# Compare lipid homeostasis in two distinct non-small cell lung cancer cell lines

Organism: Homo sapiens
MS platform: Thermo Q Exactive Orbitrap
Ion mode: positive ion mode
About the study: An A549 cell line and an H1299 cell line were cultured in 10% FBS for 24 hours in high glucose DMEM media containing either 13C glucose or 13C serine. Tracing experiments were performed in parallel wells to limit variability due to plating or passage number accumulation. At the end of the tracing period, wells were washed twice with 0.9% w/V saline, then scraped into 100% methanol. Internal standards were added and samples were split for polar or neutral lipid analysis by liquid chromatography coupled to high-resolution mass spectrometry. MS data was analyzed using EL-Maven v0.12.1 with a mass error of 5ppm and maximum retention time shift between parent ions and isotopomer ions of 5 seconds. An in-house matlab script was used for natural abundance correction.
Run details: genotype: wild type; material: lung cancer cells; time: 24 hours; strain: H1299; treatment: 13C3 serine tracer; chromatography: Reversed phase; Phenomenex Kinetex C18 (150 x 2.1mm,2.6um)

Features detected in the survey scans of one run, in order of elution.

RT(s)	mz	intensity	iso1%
904	790.629	2.2e5	-
904	922.605	2.2e5	48
905	640.624	2.3e5	49
905	1442.403	1.7e5	-
905	686.572	7.5e5	48
905	600.556	6.4e5	-
905	789.685	5.3e5	56
905	618.545	4.4e5	40
905	1443.404	2.5e5	98
906	825.765	7.5e5	-
906	620.597	3.6e5	42
906	846.599	3.0e5	58
906	896.771	1.7e5	55
906	691.527	1.5e5	-
906	602.522	1.5e5	-
907	565.519	9.5e5	-
907	649.517	6.2e5	43
907	668.561	2.2e5	54
908	654.597	1.2e6	-
908	788.653	7.0e5	49
908	676.532	5.8e5	40
908	659.552	2.8e5	-
908	637.571	2.6e5	-
908	768.698	2.5e5	-
908	650.572	2.0e5	-
908	619.560	1.7e5	-
908	608.598	1.5e5	-
908	653.551	2.9e5	53
908	960.896	2.9e5	-
908	880.679	2.8e5	58
908	1222.934	2.3e5	-
908	523.509	2.3e5	-
908	590.587	2.0e5	-
908	666.639	2.0e5	51
910	872.616	4.1e5	63
910	659.501	4.0e5	55
910	1014.943	2.2e5	79
910	701.486	1.6e5	-
910	817.708	1.3e6	44
910	826.669	1.1e6	48
